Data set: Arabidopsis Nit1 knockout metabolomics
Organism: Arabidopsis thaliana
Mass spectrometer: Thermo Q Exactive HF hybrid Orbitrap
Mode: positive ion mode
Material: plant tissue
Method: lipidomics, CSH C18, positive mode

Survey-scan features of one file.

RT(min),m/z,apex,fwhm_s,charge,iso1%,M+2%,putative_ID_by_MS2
5.55,909.5261,1.6e7,4,-,-,-,
5.56,740.5475,6.7e6,3,1,47,12,C45H74NO7+
5.58,905.5801,6.1e6,4,1,72,19,
5.59,786.6023,6.8e8,3,1,50,13,C44H85NO8P+
5.59,808.5835,2.0e7,4,1,46,12,
5.59,196.6469,7.3e6,3,2,12,-,
5.60,962.6786,1.1e7,3,1,57,20,
5.60,816.5758,7.4e6,3,1,50,14,PS 38:2; C44H82NO10P [M+H]+
5.62,718.5392,1.8e7,3,1,42,11,PE 34:1; C39H76NO8P [M+H]+
5.63,812.6174,2.9e7,3,1,52,15,C46H87NO8P+
5.63,967.6344,5.8e6,3,1,60,18,
5.67,803.5657,2.6e7,2,1,48,15,
5.67,798.6102,1.4e7,2,1,47,14,
5.67,800.6563,6.3e6,3,1,60,18,
5.72,891.5281,1.6e7,3,1,72,38,
5.73,749.6241,1.1e7,4,-,-,-,C53H81O2+
5.75,784.6614,2.6e7,4,1,58,16,
5.75,750.6275,6.7e6,4,1,29,6,
5.76,744.5554,5.1e7,3,1,46,11,
5.76,774.6020,7.8e6,3,1,50,13,
5.76,766.5369,5.8e6,4,1,46,9,
5.78,812.6181,9.3e6,4,1,48,-,C46H87NO8P+
5.81,149.0236,2.6e7,11,-,-,-,C8H5O3+
5.85,608.5259,1.0e8,3,1,41,9,
5.85,613.4810,4.7e7,3,1,40,9,
5.85,591.4992,5.7e6,3,1,34,10,
5.86,784.6613,6.7e6,3,-,-,-,
5.86,634.5415,4.2e7,3,1,45,15,
5.86,639.4968,1.7e7,3,1,41,10,
5.89,663.4549,1.7e8,4,1,48,12,
5.89,680.4815,8.2e7,4,1,46,12,
5.89,750.5595,4.8e7,3,1,51,14,
5.89,764.5751,1.9e7,3,1,52,16,
5.89,708.5136,1.8e7,4,1,49,12,
5.89,552.5360,1.6e7,4,1,40,8,Cer 35:1;O2; C35H69NO3 [M+H]+
5.89,534.5252,5.4e6,4,1,37,8,Cer 35:1;O2; C35H69NO3 [M+H-H2O]+
5.90,685.4368,9.4e6,3,1,45,12,
5.95,774.6104,5.3e7,4,1,49,14,
5.98,279.1595,4.5e7,59,1,16,2,
5.98,149.0236,3.1e7,8,1,8,-,C8H5O3+
5.98,130.1592,1.7e7,61,-,-,-,C8H20N+
5.98,186.0584,1.3e7,33,-,-,-,
5.98,313.2741,6.4e6,4,-,-,-,C19H37O3+
5.98,779.5655,5.6e7,4,1,47,13,
5.98,391.2848,8.9e6,15,1,24,3,
5.98,205.0862,7.9e6,59,1,14,-,C12H13O3+
6.01,943.6342,1.6e7,4,1,55,16,
6.01,938.6790,8.7e6,4,1,53,19,
6.01,749.6242,7.9e6,4,1,59,16,
6.03,550.6295,2.8e7,4,1,43,8,
6.06,864.6550,1.1e7,6,1,55,15,
6.06,838.6393,6.7e6,5,1,53,16,
6.07,784.6616,1.2e7,3,1,54,18,
6.08,788.6178,6.7e7,3,1,51,14,C44H87NO8P+
6.08,816.6573,2.0e7,5,1,52,16,
6.12,805.5814,6.4e6,3,1,47,13,
6.13,842.6730,4.1e7,6,1,52,16,
6.13,885.5542,3.4e7,3,1,63,23,
6.13,680.6206,6.4e6,6,1,44,11,C42H82NO5+
6.17,893.5444,6.0e8,5,1,74,40,
6.17,130.1594,7.9e6,2,-,-,-,C8H20N+
6.17,223.3819,6.6e6,5,2,38,-,
6.18,892.5373,5.6e7,5,-,-,-,
6.23,768.5785,1.4e7,4,1,52,15,
6.24,814.6333,6.8e6,3,1,42,15,C46H88NO8P [M+H]+
6.28,679.6190,2.2e7,7,1,54,16,
6.28,732.6668,8.5e6,5,1,55,18,C50H86NO2+
6.29,697.6295,1.4e7,5,1,57,16,
6.30,885.5540,1.0e7,4,1,61,20,
6.33,610.5416,1.8e8,3,1,41,9,
6.33,615.4967,6.4e7,3,1,40,8,
6.33,149.0236,2.7e7,8,-,-,-,C8H5O3+
6.33,784.6615,1.5e7,5,1,61,17,
6.33,575.5040,9.0e6,3,1,48,7,C37H67O4+
6.33,638.5734,8.3e6,3,1,41,11,
6.33,737.6222,7.7e6,7,1,50,14,
6.33,313.2740,6.5e6,3,1,18,-,C19H37O3+
6.33,337.2741,5.5e6,3,1,23,-,
6.36,149.0236,2.5e7,2,-,-,-,C8H5O3+
6.39,149.0236,2.3e7,2,-,-,-,C8H5O3+
6.40,636.5572,9.4e6,4,1,43,-,DG 36:3; C39H70O5 [M+NH4]+
6.40,641.5126,5.9e6,4,1,44,11,C39H70O5 [M+Na]+
6.41,772.5864,8.4e6,4,1,44,12,
6.43,149.0236,2.5e7,2,-,-,-,C8H5O3+
6.46,893.5443,1.3e8,4,1,71,40,
6.46,149.0236,2.9e7,6,1,9,-,C8H5O3+
6.46,580.5462,1.6e7,4,1,43,8,
6.46,915.5260,8.2e6,5,1,81,39,
6.47,892.5351,6.3e6,4,-,-,-,
6.51,636.5574,1.1e7,3,1,40,12,DG 36:3; C39H70O5 [M+NH4]+
6.58,679.6193,5.6e6,4,-,-,-,
6.60,680.6211,6.5e6,6,1,40,10,C42H81NO5 [M+H]+
6.60,569.4358,5.8e6,7,1,43,9,C40H57O2+
6.62,545.5092,1.3e7,4,1,45,9,
6.68,789.6167,1.8e7,3,1,57,17,
6.69,784.6616,4.6e7,4,1,62,19,
6.69,749.6243,4.1e7,4,1,60,17,C53H81O2+
6.74,548.5046,7.2e7,3,1,38,7,C35H66NO3+
6.74,844.6887,3.4e7,4,1,55,15,C48H93NO10 [M+H]+
6.74,866.6705,1.4e7,7,1,54,-,C48H93NO10 [M+Na]+
6.76,869.5590,1.1e7,4,1,63,-,
6.83,758.2231,3.9e7,3,1,72,62,
6.83,149.0236,3.3e7,19,-,-,-,C8H5O3+
6.83,553.4412,1.3e7,4,1,42,-,
6.85,872.6381,9.3e6,4,1,51,17,
6.85,612.5572,9.2e6,3,1,41,8,DG 34:1; C37H70O5 [M+NH4]+
6.85,617.5126,6.1e6,3,1,44,10,C37H70NaO5+
6.99,301.1414,6.1e6,38,-,-,-,
7.00,638.5730,8.7e6,4,1,44,10,DG 36:2; C39H72O5 [M+NH4]+
7.00,643.5283,7.7e6,3,1,44,11,
7.03,826.6335,7.7e6,3,1,50,16,PE 42:3; C47H88NO8P [M+H]+
7.07,800.6179,1.7e7,4,1,47,13,PE 40:2; C45H86NO8P [M+H]+
7.08,149.0236,2.8e7,13,-,-,-,C8H5O3+
7.11,784.6616,7.2e6,3,1,60,16,
7.15,747.6817,8.6e6,7,1,61,16,
7.15,805.6849,5.6e6,5,1,67,19,
7.21,787.6010,5.6e6,3,1,60,-,
7.22,747.6088,1.1e7,3,1,54,-,
7.23,782.6456,1.3e7,3,1,63,-,
7.26,871.5750,1.3e9,6,1,61,20,
7.26,217.8897,1.3e7,6,2,20,-,
7.26,130.1593,1.2e7,4,-,-,-,C8H20N+
7.26,826.6336,9.4e6,5,1,57,15,PE 42:3; C47H88NO8P [M+H]+
7.26,217.8965,8.8e6,6,2,18,-,
7.26,218.1403,8.2e6,6,-,-,-,
7.29,682.6354,9.9e6,4,1,51,14,C42H83NO5 [M+H]+
7.30,893.5561,1.1e7,8,1,64,-,
7.37,149.0236,3.1e7,5,-,-,-,C8H5O3+
7.37,747.6089,1.1e7,6,1,59,22,
7.37,787.6013,5.5e6,6,1,64,16,
7.40,149.0235,2.5e7,4,-,-,-,C8H5O3+
7.40,894.7014,7.6e6,4,1,55,16,
7.41,872.7188,3.4e7,3,1,59,21,
7.41,832.2422,1.9e8,3,1,82,71,
7.41,854.6881,3.0e7,3,1,57,19,C53H92NO7+
7.41,814.6722,7.6e6,3,1,62,19,
7.44,871.5746,4.1e8,4,1,62,20,
7.44,614.5731,3.5e7,4,1,34,7,DG 34:0; C37H72O5 [M+NH4]+
7.44,579.5353,2.0e7,4,1,37,8,C37H71O4+
7.44,613.5715,1.4e7,4,-,-,-,
7.44,893.5562,1.4e7,6,1,62,-,
7.44,619.5279,1.1e7,5,1,37,8,
7.44,782.6458,1.1e7,11,1,62,-,
7.45,630.5981,5.7e6,4,1,49,11,
7.45,648.6087,1.2e8,4,1,51,12,
7.47,784.6594,6.2e6,4,1,51,15,
7.52,149.0236,2.8e7,7,-,-,-,C8H5O3+
7.56,666.6406,7.2e6,4,1,52,12,
7.61,301.1414,7.1e6,10,-,-,-,
7.68,828.6491,4.3e7,4,1,53,15,PE 42:2; C47H90NO8P [M+H]+
7.68,773.6214,1.2e7,5,1,57,16,
7.68,850.6311,5.5e6,4,1,47,12,C47H90NNaO8P+
7.68,768.6667,1.7e8,4,1,59,17,
7.68,751.6398,7.5e6,4,1,58,16,C53H83O2+
7.73,648.6089,8.8e7,3,1,50,12,
7.73,613.5717,8.7e6,3,1,47,13,
7.75,149.0236,3.4e7,13,1,9,-,C8H5O3+
7.86,856.7043,2.2e7,4,1,58,18,
7.86,861.6595,8.5e6,5,1,60,18,
7.87,668.6565,5.9e6,4,1,47,13,
7.87,149.0236,3.2e7,10,-,-,-,C8H5O3+
7.87,158.0273,1.4e7,94,1,7,5,
7.93,906.2616,3.0e8,4,1,86,79,
7.97,301.1414,8.7e6,8,1,16,-,
8.02,149.0236,3.1e7,7,-,-,-,C8H5O3+
8.08,642.6043,1.2e8,3,1,43,10,DG 36:0; C39H76O5 [M+NH4]+
8.08,607.5668,7.8e7,3,1,42,10,C39H75O4+
8.08,647.5595,3.8e7,5,1,44,10,
8.08,814.6723,2.5e7,4,1,61,20,
8.08,341.3055,1.1e7,3,1,22,3,C21H41O3+
8.08,818.6881,5.6e6,4,1,55,17,C50H92NO7+
8.08,625.5777,5.5e6,3,1,40,10,C39H77O5+
8.14,149.0236,3.2e7,2,-,-,-,C8H5O3+
8.16,301.1415,8.2e6,5,1,19,2,
8.17,149.0236,3.1e7,8,-,-,-,C8H5O3+
8.20,694.6723,7.9e6,5,1,50,13,
8.27,832.7039,4.4e7,4,1,56,18,C51H94NO7+
8.28,397.3834,2.0e7,4,1,31,5,
8.30,837.6590,9.3e6,5,1,60,20,
8.30,856.6801,8.6e6,4,1,57,-,PE 44:2; C49H94NO8P [M+H]+
8.31,537.4450,1.2e8,2,1,37,8,
8.31,536.4382,7.3e7,2,-,-,-,
8.31,581.4360,1.3e7,2,1,47,10,C41H57O2+
8.31,535.4307,8.3e6,2,-,-,-,
8.34,716.6721,8.5e8,5,1,55,15,
8.34,681.6346,8.0e7,4,1,56,15,
8.34,698.6614,3.0e7,4,1,57,17,
8.34,179.1646,9.0e6,5,2,15,-,
8.34,179.1696,5.7e6,4,2,16,-,
8.36,721.6264,8.6e7,3,1,59,16,
8.36,477.4462,5.5e6,4,1,35,4,C35H57+
8.41,980.2803,3.3e8,3,1,96,92,
8.44,714.6560,5.9e6,5,1,56,-,
8.49,864.6340,5.8e7,4,1,65,23,
8.49,886.6155,1.1e7,4,1,62,25,
8.50,149.0236,3.5e7,10,-,-,-,C8H5O3+
8.51,812.6565,1.3e7,4,1,59,20,
8.54,890.7247,7.7e6,5,1,64,-,
8.56,149.0236,3.2e7,4,-,-,-,C8H5O3+
8.61,149.0235,3.3e7,3,-,-,-,C8H5O3+
8.67,716.6718,5.4e6,5,1,56,-,
8.71,768.6667,3.8e7,4,1,61,16,
8.71,773.6214,6.8e6,3,1,58,16,
8.71,751.6394,5.7e6,3,1,58,15,
8.73,149.0236,3.4e7,3,-,-,-,C8H5O3+
8.78,654.6560,1.4e7,4,1,49,13,C45H84NO+
8.80,149.0236,3.4e7,5,-,-,-,C8H5O3+
8.85,1054.2993,2.6e8,4,1,102,101,
8.88,149.0235,3.3e7,5,-,-,-,C8H5O3+
8.93,892.7403,2.3e7,4,1,66,21,TG 54:8; C57H94O6 [M+NH4]+
8.93,897.6956,8.2e6,4,1,58,17,C57H94O6 [M+Na]+
8.96,149.0236,4.4e7,7,1,9,-,C8H5O3+
9.00,301.1414,1.1e7,19,1,16,2,
9.06,149.0236,3.5e7,5,-,-,-,C8H5O3+
9.14,750.7004,1.6e7,5,-,-,-,
9.14,766.7237,1.1e7,5,1,62,17,
9.14,789.6889,2.7e7,4,1,59,20,
9.16,784.7347,3.9e8,5,1,60,19,
9.16,749.6969,2.9e7,5,-,-,-,
9.21,149.0235,3.2e7,7,-,-,-,C8H5O3+
9.23,301.1414,8.9e6,4,1,18,3,
9.25,1128.3181,2.0e8,3,1,111,-,
9.25,125.5881,8.0e6,3,3,16,-,
9.25,125.4772,7.7e6,3,3,12,-,
9.25,125.3660,6.9e6,3,3,27,-,
9.28,766.6510,3.2e8,3,1,59,17,
9.28,749.6241,1.1e7,3,1,56,16,C53H81O2+
9.29,771.6056,2.1e7,3,1,64,18,
9.31,894.7558,2.3e7,3,1,67,20,
9.36,158.0273,1.4e7,130,-,-,-,
9.37,149.0236,3.7e7,10,-,-,-,C8H5O3+
9.42,149.0236,3.9e7,3,-,-,-,C8H5O3+
9.48,149.0236,4.5e7,4,-,-,-,C8H5O3+
9.48,301.1415,1.5e7,12,1,16,-,
9.54,722.7189,2.5e7,3,1,55,16,C50H92NO+
9.55,149.0236,3.9e7,4,-,-,-,C8H5O3+
9.70,870.7564,8.0e6,4,1,64,19,TG 52:5; C55H96O6 [M+NH4]+
9.71,896.7720,7.8e6,4,1,62,21,TG 54:6; C57H98O6 [M+NH4]+
9.71,149.0236,3.7e7,11,-,-,-,C8H5O3+
9.80,149.0236,3.6e7,3,-,-,-,C8H5O3+
9.84,852.7973,2.2e7,4,1,65,22,
9.88,149.0236,4.0e7,5,-,-,-,C8H5O3+
9.90,695.5753,7.6e6,3,1,55,14,
9.91,690.6199,1.5e7,3,1,49,14,
9.91,395.3679,1.1e7,3,1,31,4,
9.94,409.3834,3.7e7,3,1,33,5,C30H49+
9.94,704.6354,2.7e7,3,1,52,14,C48H82NO2+
9.94,709.5907,1.8e7,3,1,56,16,
10.03,149.0236,4.1e7,5,-,-,-,C8H5O3+
10.06,149.0236,4.1e7,3,-,-,-,C8H5O3+
10.07,834.7138,7.1e6,4,1,64,21,
10.12,718.6512,1.5e7,4,1,55,15,C49H84NO2+
10.12,678.6198,1.2e7,4,1,51,15,
10.12,383.3678,9.7e6,4,1,29,6,C28H47+
10.12,723.6065,9.5e6,4,1,56,14,
10.13,149.0236,4.6e7,5,1,8,-,C8H5O3+
10.13,423.3991,2.0e7,4,1,32,6,C31H51+
10.22,149.0236,3.9e7,3,-,-,-,C8H5O3+
10.25,149.0236,4.2e7,3,-,-,-,C8H5O3+
10.30,692.6355,1.1e8,4,1,52,13,C47H82NO2+
10.30,397.3834,7.5e7,5,1,32,5,
10.30,698.5940,1.4e7,5,-,-,-,
10.32,840.7606,7.3e6,5,1,66,22,
10.33,697.5906,2.8e7,5,-,-,-,
10.35,149.0236,3.8e7,5,-,-,-,C8H5O3+
10.35,395.3678,9.2e6,5,1,32,-,
10.36,409.3834,4.5e7,4,1,32,5,C30H49+
10.36,711.6063,1.0e7,4,1,49,12,
10.37,706.6510,2.1e7,4,1,52,13,C48H84NO2+
10.45,301.1415,1.1e7,8,1,18,2,
10.49,149.0236,4.3e7,9,1,9,-,C8H5O3+
10.51,423.3991,1.7e7,4,1,31,6,C31H51+
10.51,383.3678,9.2e6,4,-,-,-,C28H47+
10.51,720.6668,8.7e6,4,1,55,16,C49H86NO2+
10.51,680.6355,7.7e6,4,1,54,13,
10.51,409.3835,7.3e6,3,1,35,6,C30H49+
10.55,725.6221,5.5e6,5,-,-,-,C49H82NaO2+
10.57,149.0236,3.8e7,2,-,-,-,C8H5O3+
10.65,149.0236,4.3e7,4,-,-,-,C8H5O3+
10.67,842.7763,6.8e6,4,1,67,23,
10.70,699.6063,1.7e7,5,1,51,15,
10.71,397.3834,7.4e7,4,1,33,5,
10.71,694.6511,5.8e7,4,1,50,14,C47H80O2 [M+NH4]+
10.73,545.5090,8.5e6,8,1,43,-,
10.75,149.0236,4.1e7,11,-,-,-,C8H5O3+
10.86,301.1415,1.4e7,52,-,-,-,
10.89,149.0236,4.0e7,2,1,9,-,C8H5O3+
10.92,149.0236,4.3e7,2,-,-,-,C8H5O3+
10.95,870.8381,1.3e7,4,-,-,-,
10.97,869.8345,2.1e7,4,-,-,-,
10.98,149.0236,4.5e7,4,-,-,-,C8H5O3+
10.98,908.8234,8.2e6,4,1,69,24,
10.98,874.7898,7.5e6,5,1,55,16,
11.05,545.5091,1.2e7,4,1,41,8,
11.05,818.7764,1.1e7,3,1,65,18,
11.15,545.5092,1.3e7,3,1,48,10,
11.15,1020.8762,5.4e6,6,1,74,32,
11.16,149.0236,5.4e7,16,-,-,-,C8H5O3+
11.16,948.8547,6.0e6,3,1,69,25,
11.29,367.3365,9.8e6,3,1,28,3,
11.29,910.8392,6.4e6,4,1,73,22,
11.30,149.0236,4.7e7,7,1,9,-,C8H5O3+
11.39,149.0236,4.7e7,6,1,9,-,C8H5O3+
11.49,976.8859,3.2e7,4,1,76,28,
11.49,981.8413,6.5e6,5,1,70,25,
11.55,149.0236,4.2e7,5,-,-,-,C8H5O3+
11.58,149.0236,4.6e7,2,1,9,-,C8H5O3+
11.65,729.6531,2.4e7,6,1,55,15,
11.66,724.6982,3.6e8,5,1,57,15,CE 22:1; C49H86O2 [M+NH4]+
11.66,1076.0160,1.3e7,5,1,78,34,
11.67,369.3522,1.2e9,5,1,30,4,C27H45+
11.67,161.1326,7.3e6,5,1,13,-,C12H17+
11.67,243.2111,7.1e6,4,1,19,-,C18H27+
11.74,158.0273,1.4e7,79,-,-,-,
11.75,926.8706,6.3e6,4,1,76,25,
11.78,978.9021,4.3e7,4,1,74,29,
11.78,983.8574,6.1e6,4,1,76,30,
11.81,149.0236,4.9e7,15,-,-,-,C8H5O3+
11.81,914.8703,5.4e6,4,1,66,22,
11.84,149.0236,5.9e7,6,1,9,-,C8H5O3+
11.84,301.1415,1.3e7,12,-,-,-,
11.90,1044.9489,2.0e7,3,1,82,32,
11.94,149.0236,6.4e7,3,-,-,-,C8H5O3+
11.96,980.9172,9.3e6,3,1,73,29,
11.97,954.9017,4.5e7,2,1,73,26,
11.98,916.8853,9.5e6,3,1,69,23,
12.02,1046.9649,3.0e7,3,1,77,31,
12.09,982.9332,2.4e7,3,1,77,29,
12.09,942.9017,8.8e6,2,1,75,29,
12.10,892.8859,6.1e6,3,1,72,22,
12.11,149.0236,6.1e7,10,-,-,-,C8H5O3+
12.11,1165.8275,1.0e7,2,2,143,-,
12.12,1022.9646,1.8e7,2,1,82,32,
12.20,1050.9960,7.0e6,2,1,87,33,
12.24,149.0236,6.6e7,6,1,9,-,C8H5O3+
12.24,998.9646,7.1e6,2,1,70,28,
12.34,1095.0585,7.0e6,2,1,83,37,
12.35,149.0236,7.3e7,9,-,-,-,C8H5O3+
12.35,366.2645,1.1e7,47,-,-,-,C21H36NO4+
12.37,369.3521,5.7e7,2,1,31,4,C27H45+
12.37,1045.0064,1.9e7,2,1,73,28,
12.41,150.0269,6.7e6,10,-,-,-,
12.46,279.1595,1.2e8,55,1,18,-,
12.46,149.0236,7.9e7,6,1,9,-,C8H5O3+
12.46,391.2849,2.3e7,53,1,25,4,
12.46,205.0863,2.1e7,57,1,14,1,C12H13O3+
12.49,158.0273,1.5e7,59,-,-,-,
12.51,149.0236,7.2e7,4,-,-,-,C8H5O3+
12.56,150.0269,6.3e6,6,-,-,-,
12.62,149.0236,8.4e7,5,-,-,-,C8H5O3+
12.65,150.0269,7.2e6,6,-,-,-,
12.69,130.1593,5.2e7,60,1,0,-,C8H20N+
12.69,301.1415,1.6e7,11,1,18,2,
12.69,228.1054,7.2e6,21,-,-,-,C11H18NO2S+
12.71,226.9519,7.5e6,2,-,-,-,
12.72,186.0585,4.4e7,3,1,7,3,
12.84,158.0273,9.0e6,3,-,-,-,
